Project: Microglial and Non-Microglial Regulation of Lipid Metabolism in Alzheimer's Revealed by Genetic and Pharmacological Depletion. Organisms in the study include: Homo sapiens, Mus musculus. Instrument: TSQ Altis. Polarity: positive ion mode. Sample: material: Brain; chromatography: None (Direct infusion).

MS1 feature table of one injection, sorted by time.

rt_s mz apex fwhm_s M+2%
30 562.3 1.3e6 3 -
30 564.4 6.2e5 5 -
30 633.7 4.4e5 3 -
30 672.5 3.4e5 17 -
30 664.7 3.2e5 6 -
30 829.9 3.1e5 8 -
30 637.0 2.9e5 9 -
30 608.8 2.8e5 6 -
31 641.3 6.1e5 6 -
31 558.5 5.9e5 3 -
31 533.2 5.7e5 25 -
31 556.7 5.6e5 10 -
31 642.1 5.5e5 5 -
31 566.3 5.2e5 42 -
31 560.9 4.3e5 2 -
31 645.7 4.3e5 20 -
31 640.5 4.1e5 13 -
31 710.2 3.5e5 9 -
31 609.3 3.4e5 21 -
31 845.3 3.0e5 4 -
31 666.3 2.9e5 8 -
31 554.6 7.0e5 17 -
31 532.3 5.5e5 30 -
31 518.3 4.8e5 44 -
31 511.0 3.8e5 22 -
31 568.4 3.5e5 41 -
31 639.6 3.1e5 6 -
31 891.2 2.9e5 6 -
32 531.2 6.9e5 7 -
32 555.3 5.7e5 3 -
32 587.9 3.4e5 13 -
32 599.6 3.1e5 7 -
32 607.8 2.8e5 7 -
32 573.0 7.6e5 7 -
32 609.9 3.5e5 10 -
32 748.7 3.3e5 2 -
32 560.0 3.2e5 4 -
32 624.5 3.0e5 27 -
32 916.3 2.8e5 4 -
33 804.5 1.2e6 19 -
33 617.0 4.7e5 4 -
33 595.1 4.3e5 7 -
33 527.9 3.6e5 7 -
33 642.6 3.6e5 11 -
33 580.1 5.9e5 8 -
33 576.9 5.1e5 8 -
33 618.4 5.0e5 280 -
33 504.0 2.8e5 9 -
34 574.6 6.9e5 7 -
34 546.6 4.2e5 4 -
34 514.2 3.6e5 26 -
34 690.1 2.7e5 6 -
34 557.2 5.4e5 8 -
34 684.6 4.3e5 20 -
34 627.0 4.0e5 16 -
34 606.0 4.0e5 4 -
34 591.1 3.9e5 5 -
34 519.5 3.6e5 5 -
34 512.8 3.6e5 12 -
34 890.5 3.5e5 284 -
35 558.9 1.0e6 5 -
35 559.5 8.1e5 7 -
35 603.5 3.9e5 22 -
35 975.6 3.5e5 15 -
35 647.0 3.5e5 3 -
35 973.4 2.8e5 14 -
35 620.4 4.4e5 19 -
35 651.6 3.7e5 6 -
35 622.3 3.7e5 18 -
35 540.7 3.5e5 8 -
35 819.9 3.3e5 4 -
35 893.4 3.3e5 12 -
35 899.5 3.2e5 17 -
35 904.5 3.0e5 275 -
35 584.7 3.0e5 7 -
36 593.2 6.2e5 11 -
36 564.2 4.8e5 3 -
36 872.4 3.6e5 17 -
36 912.5 3.4e5 275 -
36 536.0 3.2e5 9 -
36 951.4 3.0e5 25 -
36 888.1 2.7e5 12 -
36 520.3 5.8e5 4 -
36 521.2 5.6e5 5 -
36 712.5 4.6e5 14 -
36 511.9 4.6e5 9 -
36 650.8 3.8e5 2 -
36 711.7 3.7e5 4 -
36 995.4 3.1e5 16 -
36 997.6 2.9e5 32 -
37 751.5 6.2e5 5 -
37 777.3 4.5e5 3 -
37 572.6 4.3e5 13 -
37 559.9 3.7e5 3 -
37 541.6 3.3e5 7 -
37 823.0 3.0e5 6 -
37 543.7 3.0e5 5 -
37 582.3 3.0e5 5 -
37 951.8 2.9e5 6 -
37 853.7 2.8e5 2 -
37 613.6 5.0e5 6 -
38 577.5 6.8e5 8 -
38 517.2 6.8e5 28 -
38 616.9 5.8e5 6 -
38 720.8 3.9e5 4 -
38 687.6 3.6e5 5 -
38 554.0 3.5e5 8 -
38 939.5 3.3e5 20 -
38 949.0 3.3e5 5 -
38 896.3 3.0e5 6 -
38 628.0 2.9e5 4 -
38 749.6 4.8e5 4 -
38 585.3 4.4e5 21 -
38 653.5 4.3e5 12 -
38 508.0 3.5e5 5 -
38 650.3 3.2e5 19 -
38 865.0 3.2e5 6 -
39 779.6 1.1e6 3 -
39 501.3 8.8e5 25 -
39 534.4 3.5e5 17 -
39 636.0 3.1e5 6 -
39 611.6 2.9e5 5 -
39 866.7 2.8e5 5 -
39 919.9 2.8e5 4 -
39 708.4 6.3e5 23 -
39 927.4 3.1e5 35 -
39 641.5 2.9e5 9 -
39 623.2 2.7e5 9 -
40 847.5 6.2e5 11 -
40 570.4 6.2e5 23 -
40 556.6 5.7e5 18 -
40 683.5 5.4e5 17 -
40 580.5 4.7e5 14 -
40 606.4 4.1e5 8 -
40 897.5 4.0e5 20 -
40 668.5 3.8e5 11 -
40 646.5 3.4e5 35 -
40 689.0 3.2e5 11 -
40 629.9 3.1e5 5 -
40 541.9 3.0e5 3 -
40 727.0 2.9e5 7 -
40 655.0 2.8e5 8 -
40 978.6 2.7e5 16 -
40 661.0 5.6e5 2 -
40 537.2 5.5e5 39 -
40 558.6 5.0e5 8 -
40 554.8 4.9e5 7 -
40 937.4 4.7e5 4 -
40 513.3 4.5e5 38 -
40 639.3 4.0e5 17 -
40 593.8 3.5e5 8 -
40 638.5 3.3e5 12 -
40 506.6 3.2e5 7 -
40 941.6 3.1e5 31 -
40 920.5 2.8e5 27 -
41 710.7 4.6e5 7 -
41 658.5 4.1e5 263 -
41 600.4 3.9e5 11 -
41 884.5 3.7e5 20 -
41 616.0 3.3e5 14 -
41 581.8 3.2e5 6 -
41 980.7 3.0e5 21 -
41 689.8 2.9e5 2 -
41 594.4 5.2e5 6 -
41 629.4 4.1e5 282 -
41 644.6 3.8e5 10 -
41 845.5 3.7e5 27 -
41 882.5 3.7e5 14 -
41 567.9 3.3e5 17 -
41 712.8 3.2e5 4 -
42 637.3 4.0e5 45 -
42 686.6 3.8e5 11 -
42 698.9 3.5e5 8 -
42 881.6 2.8e5 20 -
42 602.3 5.5e5 6 -
42 932.4 4.3e5 9 -
42 821.8 4.0e5 5 -
42 709.1 3.7e5 4 -
42 609.9 3.0e5 10 -
43 604.7 3.9e5 9 -
43 583.5 3.8e5 3 -
43 606.6 2.9e5 5 -
43 712.2 3.8e5 12 -
43 510.6 3.6e5 10 -
43 898.2 3.6e5 9 -
43 513.7 3.5e5 6 -
43 581.5 3.4e5 5 -
43 609.1 2.8e5 8 -
44 960.5 5.1e5 4 -
44 598.5 4.7e5 9 -
44 510.2 4.7e5 23 -
44 687.5 4.2e5 7 -
44 711.6 4.1e5 5 -
44 959.2 3.8e5 8 -
44 752.0 3.7e5 10 -
44 587.5 3.5e5 13 -
44 655.2 3.0e5 6 -
44 689.5 4.6e5 5 -
44 585.0 2.9e5 4 -
45 659.5 4.1e5 271 -
45 951.7 2.8e5 5 -
45 665.8 4.6e5 8 -
45 667.3 4.1e5 26 -
45 730.1 3.9e5 6 -
45 585.9 3.3e5 3 -
45 880.0 3.1e5 7 -
46 651.3 6.5e5 13 -
46 554.0 4.8e5 5 -
46 650.4 4.6e5 13 -
46 874.6 3.9e5 9 -
46 876.3 3.5e5 7 -
46 708.7 3.5e5 4 -
46 543.9 3.5e5 2 -
46 877.8 3.1e5 11 -
46 923.4 3.0e5 17 -
46 822.3 3.9e5 6 -
46 586.7 3.6e5 5 -
46 924.6 3.1e5 12 -
46 886.0 3.1e5 11 -
46 900.5 3.0e5 301 -
46 906.6 2.9e5 8 -
47 803.5 8.9e5 3 -
47 580.1 4.9e5 12 -
47 546.6 4.4e5 3 -
47 610.5 3.9e5 4 -
47 651.8 3.4e5 7 -
47 777.9 3.4e5 6 -
47 563.7 3.3e5 13 -
47 903.1 3.1e5 6 -
47 887.4 2.7e5 11 -
47 843.6 6.1e5 4 -
47 527.2 5.4e5 12 -
47 584.3 4.9e5 5 -
47 845.3 4.4e5 5 -
47 596.2 3.9e5 13 -
47 598.1 3.7e5 33 -
47 879.5 3.3e5 285 -
47 703.1 3.0e5 11 -
47 942.5 3.0e5 15 -
48 943.7 5.7e5 6 -
48 599.1 5.1e5 22 -
48 582.3 4.5e5 8 -
48 585.4 4.3e5 12 -
48 566.1 3.9e5 9 -
48 940.5 3.9e5 284 -
48 540.9 3.5e5 3 -
48 621.5 3.4e5 12 -
48 952.5 3.4e5 270 -
48 934.6 3.2e5 260 -
48 960.6 3.1e5 263 -
48 928.6 3.1e5 285 -
48 647.8 3.0e5 5 -
48 744.8 2.9e5 5 -
48 917.5 2.9e5 269 -
48 874.2 2.8e5 7 -
48 973.4 2.8e5 4 -
48 558.8 5.6e5 11 -
48 595.3 5.2e5 30 -
48 926.5 4.4e5 257 -
48 726.7 3.9e5 255 -
48 966.5 2.9e5 277 -
48 985.5 2.8e5 267 -
48 978.5 2.7e5 273 -
48 875.0 2.7e5 13 -
49 639.7 5.2e5 9 -
49 640.2 4.7e5 266 -
49 660.7 4.5e5 5 -
49 575.6 4.4e5 5 -
49 862.5 4.4e5 364 -
49 748.7 4.2e5 7 -
49 895.6 4.0e5 5 -
49 703.5 3.8e5 278 -
49 785.8 3.6e5 6 -
49 615.5 3.5e5 257 -
49 549.9 3.4e5 4 -
49 623.2 3.1e5 6 -
49 565.3 8.2e5 22 -
49 625.3 7.4e5 2 -
49 679.8 4.7e5 4 -
49 662.4 4.6e5 11 -
49 597.5 4.6e5 7 -
49 604.3 3.6e5 14 -
49 581.4 3.4e5 8 -
49 954.5 3.3e5 43 -
49 624.3 3.2e5 261 -
49 872.5 3.1e5 262 -
49 506.3 3.0e5 6 -
49 996.6 3.0e5 284 -
49 968.5 2.9e5 273 -
49 542.2 2.8e5 20 -
50 511.9 4.9e5 11 -
50 538.4 4.8e5 20 -
50 641.5 4.3e5 260 -
50 559.7 4.2e5 6 -
50 610.3 4.1e5 259 -
50 727.5 3.8e5 261 -
50 514.5 3.7e5 11 -
50 668.7 3.0e5 4 -
50 965.5 2.8e5 13 -
50 536.3 4.5e5 13 -
50 638.8 4.2e5 6 -
51 562.8 5.5e5 5 -
51 629.0 4.8e5 10 -
51 543.3 4.0e5 14 -
51 595.7 3.5e5 11 -
51 687.7 3.5e5 7 -
51 825.7 3.3e5 12 -
51 717.3 3.1e5 12 -
51 973.6 2.9e5 11 -
51 684.2 2.8e5 5 -
51 675.5 6.9e5 4 -
51 676.4 6.6e5 5 -
51 562.1 4.7e5 8 -
51 712.4 4.1e5 264 -
51 593.1 4.0e5 10 -
51 896.4 3.6e5 285 -
51 642.9 3.4e5 21 -
51 748.0 3.4e5 10 -
51 511.5 3.0e5 7 -
51 967.5 3.0e5 261 -
51 627.7 3.0e5 263 -
52 804.3 5.0e5 2 -
52 596.4 4.2e5 11 -
52 615.1 3.5e5 6 -
52 699.9 3.5e5 5 -
52 581.9 3.5e5 14 -
52 744.3 3.4e5 12 -
52 762.2 3.4e5 5 -
52 616.4 3.4e5 18 -
52 698.2 3.3e5 8 -
52 646.1 3.2e5 5 -
52 939.3 2.9e5 11 -
52 962.7 2.7e5 7 -
52 651.4 5.9e5 11 -
52 512.2 5.6e5 10 -
52 858.5 4.1e5 298 -
52 877.5 4.0e5 281 -
52 640.7 3.9e5 11 -
52 745.2 3.8e5 10 -
52 541.3 3.7e5 19 -
52 591.6 3.4e5 4 -
52 584.7 3.2e5 11 -
52 656.4 3.2e5 6 -
52 635.8 3.0e5 7 -
52 951.5 2.8e5 263 -
53 606.3 5.0e5 264 -
53 559.3 4.6e5 8 -
53 831.4 4.3e5 15 -
53 549.3 4.1e5 39 -
53 672.4 3.8e5 261 -
53 806.9 3.1e5 4 -
53 648.8 3.1e5 5 -
53 964.5 2.9e5 29 -
53 913.7 5.8e5 3 -
53 544.3 5.4e5 15 -
53 532.4 4.2e5 4 -
53 876.6 4.1e5 260 -
53 542.8 4.0e5 17 -
53 916.6 3.7e5 259 -
53 915.5 3.7e5 26 -
53 535.5 3.5e5 15 -
53 912.7 3.1e5 6 -
53 975.5 2.9e5 251 -
53 698.9 2.9e5 9 -
53 908.2 2.8e5 255 -
53 714.8 2.7e5 4 -
54 562.5 5.9e5 8 -
54 665.1 4.7e5 8 -
54 666.4 4.5e5 257 -
54 556.9 4.5e5 9 -
54 600.9 4.1e5 254 -
54 511.4 3.5e5 8 -
54 874.0 2.9e5 8 -
54 577.2 4.2e5 9 -
54 729.5 3.9e5 259 -
54 747.5 3.7e5 269 -
54 684.8 3.7e5 271 -
54 603.2 3.6e5 264 -
54 507.3 3.2e5 4 -
54 931.4 3.1e5 8 -
54 717.7 3.1e5 255 -
55 573.4 1.2e6 37 -
55 575.3 9.0e5 12 -
55 803.8 8.9e5 3 -
55 942.7 3.6e5 258 -
55 979.4 3.2e5 5 -
55 974.4 3.1e5 263 -
55 825.5 3.0e5 264 -
55 881.5 3.0e5 253 -
55 911.7 2.9e5 257 -
55 636.9 2.7e5 8 -
55 516.3 5.3e5 37 -
55 647.4 4.8e5 30 -
55 515.6 4.8e5 8 -
55 810.0 4.0e5 6 -
55 599.4 3.8e5 12 -
55 644.9 3.8e5 248 -
55 720.5 3.7e5 7 -
55 874.6 3.6e5 8 -
55 857.5 3.4e5 277 -
